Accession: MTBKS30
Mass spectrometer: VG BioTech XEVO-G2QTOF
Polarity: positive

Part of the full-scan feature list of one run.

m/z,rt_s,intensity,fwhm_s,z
141.959,6,7.1e1,3,-
96.959,7,2.8e1,2,-
97.968,8,1.3e2,2,-
97.970,13,1.2e2,5,-
141.956,18,6.7e1,2,-
97.967,23,6.7e1,2,-
141.959,30,4.4e1,2,-
97.969,31,8.5e1,5,-
141.956,33,3.7e1,3,-
97.969,36,1.0e2,2,-
84.044,59,7.3e2,7,-
130.084,76,7.2e1,2,-
82.028,80,7.6e2,5,-
85.031,80,2.8e1,3,-
100.039,80,2.3e2,5,-
84.047,81,1.5e2,4,-
97.028,82,4.5e1,6,-
84.045,87,3.6e2,11,-
91.052,106,1.1e2,5,-
77.035,108,8.8e1,2,-
121.064,109,3.4e3,6,1
103.055,109,2.1e2,4,-
93.070,111,1.6e2,3,-
151.075,123,7.1e2,2,-
145.029,134,1.3e2,4,-
72.082,135,5.3e1,5,-
308.197,135,1.2e3,4,-
234.114,135,1.3e2,4,-
72.080,150,7.2e1,4,-
149.058,161,2.2e2,2,-
177.054,162,1.6e3,4,-
89.039,162,1.2e2,6,-
266.152,162,1.2e2,4,-
248.117,162,6.1e1,4,-
145.028,162,8.2e2,4,-
117.033,162,3.0e2,3,-
89.107,162,3.0e2,2,-
72.079,163,6.6e1,6,-
117.032,184,9.5e2,3,-
135.044,184,9.0e2,4,-
163.039,185,8.9e3,5,1
145.028,185,1.1e3,4,1
111.043,185,1.9e1,2,-
89.041,187,1.0e2,7,-
471.237,199,2.6e2,5,-
220.097,205,4.4e2,6,-
163.039,206,3.0e2,3,-
221.105,206,1.5e2,2,-
472.228,206,7.6e1,5,-
234.109,206,5.6e1,4,-
163.035,206,1.4e2,6,-
470.229,206,1.1e3,5,-
303.050,234,3.3e3,4,1
153.018,236,2.0e2,4,-
287.055,252,3.3e3,5,1
153.013,253,2.3e2,3,-
133.029,253,4.0e1,5,-
153.018,253,1.2e2,6,-
165.017,254,8.1e1,8,-
177.054,263,2.9e2,4,-
592.198,263,2.1e2,2,-
592.292,270,2.9e2,2,-
177.057,272,3.4e2,1,-
314.139,272,9.9e1,3,-
265.158,276,2.1e2,6,-
404.188,276,1.8e2,4,-
267.178,276,5.0e1,3,-
171.082,277,1.4e2,5,-
415.230,277,8.7e1,3,-
123.078,277,2.5e1,5,-
590.281,278,1.8e3,3,1
171.078,278,2.7e2,4,-
593.304,278,9.4e1,3,-
573.271,278,1.1e2,4,-
572.272,279,1.5e2,2,-
606.271,290,5.6e2,3,-
122.026,300,2.8e2,6,-
171.085,300,3.8e1,5,-
123.081,324,2.4e2,9,-
251.148,325,3.9e1,6,-
449.234,326,3.6e2,11,-
468.240,326,1.7e2,3,-
187.078,326,4.7e1,11,-
125.097,326,2.8e2,6,-
467.228,327,1.3e2,3,-
253.157,327,9.4e1,7,-
529.195,327,8.9e1,6,-
468.261,327,6.2e1,7,-
583.222,328,1.2e3,11,-
585.244,328,9.5e1,8,-
169.086,330,1.8e3,15,-
503.263,331,1.6e3,4,-
485.253,331,1.1e3,5,-
467.246,331,5.6e2,5,-
504.280,332,9.9e1,6,-
565.207,332,9.5e1,12,-
151.078,332,5.9e1,12,-
398.131,332,3.7e1,12,-
123.079,333,2.6e2,5,-
153.093,333,1.2e2,7,-
125.059,334,1.5e2,12,-
123.087,334,7.0e1,7,-
107.085,347,8.7e1,8,-
169.085,349,2.0e3,4,-
123.080,351,5.4e2,14,-
125.098,353,1.2e2,13,-
95.084,353,8.6e1,10,-
109.065,356,5.7e1,6,-
169.085,362,1.1e3,3,-
486.261,362,4.8e2,2,-
449.235,362,4.8e2,2,-
549.226,372,1.6e2,4,-
551.224,376,1.3e2,5,-
169.087,376,2.0e2,3,-
471.274,377,6.1e1,4,-
551.237,377,1.4e2,2,-
423.288,403,2.2e3,4,1
405.279,403,3.3e2,5,-
169.086,403,5.1e2,6,-
690.355,403,3.6e2,3,-
387.263,403,1.5e2,4,-
689.337,404,3.7e2,5,-
173.094,413,1.4e2,7,-
469.258,413,2.4e3,5,1
169.086,413,1.6e3,5,-
265.160,413,7.8e2,6,-
283.167,413,7.2e2,9,-
171.082,413,2.2e2,5,-
155.086,413,1.1e2,7,-
389.224,413,7.7e1,8,-
123.078,416,3.6e2,4,-
97.066,416,4.6e1,4,-
434.249,416,1.2e2,6,-
453.257,419,4.4e1,7,-
415.221,433,1.2e2,3,-
451.242,435,2.5e2,3,-
155.085,444,1.0e2,9,-
497.262,457,1.5e2,1,-
265.162,459,3.9e1,5,-
518.335,525,1.6e2,4,-
520.341,561,3.3e2,7,-
311.260,566,1.3e2,4,-
485.235,669,5.5e1,2,-
645.247,685,5.1e2,4,-
105.953,741,6.3e1,9,-
141.957,806,7.2e1,6,-
96.962,807,3.3e1,6,-
141.954,816,4.5e1,5,-
100.931,820,3.7e1,5,-
97.969,820,2.3e2,10,-
141.961,824,1.2e2,3,-
97.972,824,6.9e1,6,-
141.958,825,1.5e2,9,-
141.959,847,1.3e2,5,-
97.967,855,1.6e2,7,-
141.962,865,8.2e1,3,-
97.968,868,2.2e2,5,-
141.959,872,1.1e2,7,-
97.966,873,9.9e1,3,-
97.970,880,1.1e2,5,-
97.964,889,3.8e1,6,-
96.960,889,7.3e1,2,-
